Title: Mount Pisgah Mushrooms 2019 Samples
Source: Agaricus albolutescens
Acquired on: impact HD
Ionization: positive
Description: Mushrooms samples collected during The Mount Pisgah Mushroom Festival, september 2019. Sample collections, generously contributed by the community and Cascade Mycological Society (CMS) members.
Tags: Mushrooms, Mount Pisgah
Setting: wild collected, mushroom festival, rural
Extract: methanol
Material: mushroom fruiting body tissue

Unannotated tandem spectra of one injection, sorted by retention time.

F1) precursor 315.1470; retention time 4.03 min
{106.0368/5%,131.0605/4%,133.0760/3%,143.0615/3%,145.0417/6%,145.0769/3%,147.0576/3%,149.0726/4%,153.0472/3%,157.0427/11%,157.0793/4%,159.0586/6%,161.0745/3%,171.0593/14%,171.0952/3%,173.0393/4%,185.0765/4%,185.1124/3%,187.0558/100%,188.0599/13%,197.0774/3%,197.1142/3%,199.0567/17%,199.0921/3%,200.0607/3%,203.0884/7%,209.1146/4%,213.0740/25%,213.1096/6%,214.0776/3%,227.1266/7%,251.1642/3%,253.1803/3%,269.1406/5%,269.1764/8%,315.1445/8%}

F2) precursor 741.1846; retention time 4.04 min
{106.0369/2%,119.0227/4%,147.0208/100%,148.0244/11%,165.0329/6%,197.0886/3%,209.0895/53%,210.0925/11%,287.0423/22%,288.0489/3%,299.1882/2%,315.1837/2%,317.2016/3%,327.1388/2%,353.2223/6%,373.1906/3%,377.2217/2%,430.2163/3%,738.4463/2%,739.3736/4%}

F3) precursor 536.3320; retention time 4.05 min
{86.0661/3%,94.0350/3%,104.0789/17%,106.0377/4%,107.0577/2%,109.0367/2%,121.0745/2%,124.9737/3%,135.0916/3%,137.0356/3%,145.0780/2%,147.0938/3%,159.0952/2%,171.0937/2%,184.0536/100%,185.0565/5%,197.0875/6%,198.1057/3%,209.0895/43%,210.0916/7%,227.1022/3%,258.0954/2%,297.1716/2%,335.2497/6%,481.2869/2%,516.3062/3%,518.3207/8%,519.3218/3%,533.2727/4%,533.3076/5%,534.3161/5%,536.3329/21%}

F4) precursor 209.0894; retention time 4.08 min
{77.0065/19%,78.0141/8%,79.0223/7%,95.0198/8%,104.0211/18%,105.0185/13%,106.0371/100%,107.0406/7%,131.0352/11%,132.0429/14%,165.0481/2%,207.0737/4%,209.0894/31%}

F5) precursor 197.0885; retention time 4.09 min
{65.0053/6%,91.0244/26%,92.0201/34%,93.0276/70%,94.0333/14%,119.0341/100%,120.0376/6%,128.0367/3%,129.0435/3%,142.0510/2%,152.0393/4%,153.0460/6%,165.0366/5%,167.0587/4%,169.0666/4%,170.0753/4%,180.0604/14%,181.0613/2%,182.0662/5%,195.0733/21%,197.0885/95%}

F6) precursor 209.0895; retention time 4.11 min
{77.0070/14%,78.0138/9%,79.0223/8%,95.0196/8%,104.0213/22%,105.0189/9%,105.0269/11%,106.0372/100%,107.0409/7%,131.0343/6%,132.0428/11%,162.1064/4%,165.0468/4%,167.0582/2%,179.0661/4%,207.0732/4%,209.0890/40%}

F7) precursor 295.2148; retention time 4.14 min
{79.0225/5%,81.0381/5%,83.0546/4%,91.0242/5%,93.0407/9%,95.0558/8%,105.0419/7%,107.0584/6%,116.0227/8%,119.0602/5%,121.0387/4%,121.0753/5%,131.0609/5%,133.0764/7%,135.0930/4%,137.0714/8%,144.0209/54%,145.0279/21%,145.0784/4%,147.0939/5%,172.0663/14%,177.1071/8%,195.0732/22%,207.0749/5%,222.0868/20%,231.0749/7%,248.1023/4%,249.0873/21%,252.0993/23%,253.1026/4%,261.1131/4%,264.1355/8%,277.2043/6%,278.1162/100%,279.1223/45%,280.1276/7%}

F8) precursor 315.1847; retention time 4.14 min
{91.0246/3%,93.0399/4%,105.0428/3%,107.0578/5%,109.0732/7%,119.0232/5%,119.0595/5%,121.0752/3%,131.0605/4%,133.0763/5%,135.0923/4%,141.1031/4%,143.0618/7%,145.0772/4%,147.0573/100%,148.0610/11%,149.0731/7%,157.0778/4%,161.0739/6%,163.0903/10%,169.0803/4%,171.0607/4%,171.0961/4%,173.0760/3%,185.1122/4%,187.0925/6%,197.1146/7%,199.0947/3%,199.1301/7%,213.1100/7%,227.1267/3%,253.1819/4%,269.1765/10%,270.1799/3%,271.1905/3%,315.1844/7%}

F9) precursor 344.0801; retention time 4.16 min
{72.0481/4%,196.9816/46%,197.9853/5%,198.9792/14%,205.1044/2%,211.9940/2%,212.9777/7%,214.9754/2%,226.0700/2%,266.0449/52%,267.0481/8%,268.0419/15%,312.0526/100%,313.0556/15%,314.0501/30%,315.0521/3%}

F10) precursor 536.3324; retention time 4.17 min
{86.0658/3%,104.0789/14%,124.9743/3%,184.0537/100%,185.0570/6%,500.3101/2%,518.3221/15%,519.3251/4%}

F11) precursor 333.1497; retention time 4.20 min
{91.0243/3%,104.0213/4%,141.0459/12%,152.0405/2%,154.0546/2%,165.0484/4%,166.0555/2%,167.0642/42%,168.0682/7%,169.0798/9%,178.0578/4%,179.0655/17%,180.0686/3%,195.0726/5%,197.0775/100%,198.0815/13%,207.0738/3%,212.0903/5%}

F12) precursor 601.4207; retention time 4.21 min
{109.0742/4%,116.0436/38%,131.0594/4%,133.0742/6%,135.0918/4%,137.0356/3%,142.0622/14%,159.0931/7%,171.0955/3%,185.0760/6%,186.0569/10%,187.1288/3%,188.0728/14%,203.0482/9%,203.0844/100%,204.0874/9%,227.1257/3%,229.1280/8%,269.1730/4%,274.2620/5%,303.1832/4%,309.1014/3%,352.1435/3%,381.3071/10%,486.3522/4%,566.3244/5%,567.3305/4%,583.4099/4%,584.3362/13%,585.3376/5%,598.3253/4%,598.3801/3%,599.2769/3%,599.3410/5%,599.3969/5%,601.4202/98%}

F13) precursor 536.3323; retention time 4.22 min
{86.0658/3%,104.0787/22%,124.9741/4%,184.0537/100%,185.0574/6%,258.0966/3%,343.1797/2%,518.3217/14%,519.3248/4%,534.3156/6%,536.3318/4%}

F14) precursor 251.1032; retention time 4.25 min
{77.0070/3%,91.0239/12%,103.0254/6%,104.0221/7%,105.0407/2%,107.0584/2%,117.0312/5%,118.0385/18%,119.0365/3%,130.0394/4%,133.0769/2%,167.0627/3%,193.0692/3%,194.0767/11%,195.0800/3%,204.0681/2%,220.0842/2%,221.0905/100%,222.0932/16%,233.0903/9%,234.0960/2%,251.1033/58%}

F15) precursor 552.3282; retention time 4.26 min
{86.0663/4%,104.0791/23%,124.9746/4%,133.0767/3%,147.0938/2%,184.0539/100%,185.0578/6%,225.0854/2%,258.0981/2%,312.1107/2%,363.2333/2%,424.2042/3%,446.2244/3%,464.2383/19%,465.2427/5%,518.3221/5%,519.3249/3%,534.3176/3%,549.2482/3%,549.3620/2%,550.3461/3%}

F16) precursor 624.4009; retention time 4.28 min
{156.0544/3%,275.1499/1%,393.9642/2%,455.9840/2%,475.9892/1%,477.9852/3%,540.0057/7%,558.0183/2%,560.3859/2%,578.3956/2%,606.3915/19%,607.3946/8%,608.3969/2%,622.0298/57%,624.4016/100%}

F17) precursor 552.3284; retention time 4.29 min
{86.0661/4%,104.0788/27%,124.9742/3%,147.0930/2%,184.0538/100%,185.0565/5%,210.0739/3%,222.0725/5%,256.0805/7%,258.0969/3%,299.1016/7%,312.1108/9%,326.1274/2%,424.2044/14%,425.2108/3%,518.3218/7%,519.3238/3%,534.3162/2%,549.2471/2%,550.3334/2%,552.3308/4%}

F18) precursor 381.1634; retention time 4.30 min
{104.0215/4%,117.0305/3%,130.0400/55%,131.0384/10%,207.0742/9%,222.0864/3%,234.0868/84%,235.0901/15%,246.0879/8%,252.0989/64%,253.1025/11%,363.1523/4%,381.1638/100%}

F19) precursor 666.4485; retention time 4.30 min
{563.3837/12%,564.3882/4%,622.4587/100%,623.4624/42%,624.4647/9%,666.4490/36%}

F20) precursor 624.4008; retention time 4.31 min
{138.0795/2%,156.0543/3%,393.9651/3%,455.9836/2%,475.9904/3%,477.9854/5%,540.0036/13%,558.0166/4%,606.3909/10%,607.3932/4%,622.0297/100%,624.4018/40%}

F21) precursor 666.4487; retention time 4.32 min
{563.3843/13%,564.3864/5%,622.4583/100%,623.4619/43%,624.4653/9%,666.4488/33%}

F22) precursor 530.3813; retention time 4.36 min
{104.0791/13%,105.0412/4%,107.0568/5%,109.0741/4%,121.0756/8%,124.9736/4%,132.0407/100%,133.0435/7%,135.0564/5%,135.0918/5%,137.0359/9%,145.0778/5%,147.0933/7%,149.0740/6%,159.0958/5%,161.0735/4%,165.0697/4%,171.0927/5%,173.0734/4%,184.0536/69%,185.0760/7%,199.0924/4%,201.1082/4%,203.0879/4%,229.1065/10%,231.1208/5%,283.1567/5%,299.1890/6%,389.2218/10%,479.2760/4%,497.2917/5%,527.2994/10%,528.3032/6%,528.3522/9%,528.4075/12%,530.3825/18%}

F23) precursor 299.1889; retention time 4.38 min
{93.0394/2%,95.0564/2%,105.0416/4%,117.0428/3%,119.0596/4%,121.0752/4%,129.0444/3%,130.0524/3%,131.0602/10%,133.0765/4%,143.0626/4%,145.0779/100%,146.0818/11%,147.0934/7%,155.0642/2%,157.0789/4%,159.0223/4%,159.0947/4%,161.0739/3%,169.0797/8%,171.0950/5%,183.0974/5%,185.1126/4%,195.0985/3%,197.1140/9%,198.1191/3%,211.1314/4%,213.1096/2%,238.1562/2%,253.1801/4%,257.0663/3%,284.1670/8%,286.0713/14%,299.1893/33%}

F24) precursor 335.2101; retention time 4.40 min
{95.0565/11%,106.0387/11%,107.0203/12%,107.0572/11%,109.0737/17%,119.0585/10%,120.0183/20%,121.0743/14%,123.0904/10%,131.0614/10%,133.0772/14%,134.0359/29%,135.0307/17%,135.0936/13%,145.0767/16%,147.0931/23%,149.0731/14%,157.0792/13%,159.0945/17%,161.1109/10%,171.0959/13%,173.1111/19%,185.1138/14%,197.0856/12%,198.0739/15%,199.1296/11%,209.0887/37%,212.0829/14%,213.1099/11%,228.0854/100%,229.0894/15%,243.1949/10%,269.1761/10%,271.1917/19%,333.1927/14%,335.2084/45%}

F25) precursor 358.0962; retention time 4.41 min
{84.0499/5%,86.0659/9%,196.9814/44%,197.9849/4%,198.9781/13%,211.9939/5%,212.9773/5%,213.9899/3%,214.9745/2%,280.0614/37%,281.0639/6%,282.0584/12%,326.0689/100%,327.0719/18%,328.0661/32%,329.0699/4%}

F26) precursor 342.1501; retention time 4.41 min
{91.0241/3%,104.0215/1%,117.0305/1%,131.0355/3%,195.0729/2%,207.0742/1%,234.0869/12%,235.0900/2%,246.0873/1%,312.1388/2%,313.1429/1%,342.1507/100%}

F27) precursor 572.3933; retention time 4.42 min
{86.0291/2%,128.0452/3%,138.0302/11%,156.0431/18%,157.0473/2%,160.0393/2%,173.0717/13%,174.0553/100%,175.0581/7%,176.0349/4%,225.0845/4%,569.3911/5%,570.3862/7%,572.3918/18%}

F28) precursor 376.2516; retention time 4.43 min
{125.0452/2%,126.0295/2%,191.0993/1%,208.1271/4%,209.1108/18%,210.1108/2%,218.1121/7%,219.0976/2%,274.1792/1%,275.1623/9%,276.1655/2%,292.1902/25%,293.1757/16%,294.1784/3%,302.1750/32%,303.1784/6%,304.1814/1%,343.2170/1%,358.2401/3%,359.2451/1%,376.2518/100%}

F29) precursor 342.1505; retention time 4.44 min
{91.0246/3%,94.0328/1%,95.0557/1%,104.0214/2%,105.0056/1%,105.0418/1%,106.0377/1%,109.0736/1%,117.0303/1%,121.0749/1%,131.0356/4%,145.0771/1%,147.0941/1%,149.0736/1%,157.0797/1%,159.0588/1%,170.0611/1%,173.1129/1%,195.0730/3%,196.0774/1%,203.0905/2%,207.0745/1%,208.0804/1%,209.0914/1%,225.0860/1%,234.0873/17%,235.0897/2%,236.0926/1%,246.0874/1%,312.1390/3%,313.1378/1%,324.2441/4%,325.2488/1%,330.0684/1%,340.1831/1%,342.1508/100%}

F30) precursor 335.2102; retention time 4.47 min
{93.0403/17%,95.0565/18%,105.0413/30%,107.0573/30%,109.0736/31%,119.0585/24%,121.0748/21%,123.0547/14%,123.0913/21%,131.0607/20%,133.0774/24%,135.0557/15%,135.0921/20%,137.0734/15%,145.0762/21%,147.0933/27%,149.0730/25%,151.0874/18%,159.0956/23%,161.0753/17%,161.1123/13%,163.0905/12%,165.0705/15%,169.0807/15%,171.0953/15%,185.1121/20%,187.0911/16%,187.1293/14%,199.1304/12%,213.1116/24%,225.0914/18%,227.1234/12%,269.1783/24%,271.1924/15%,333.1933/31%,335.2083/100%}
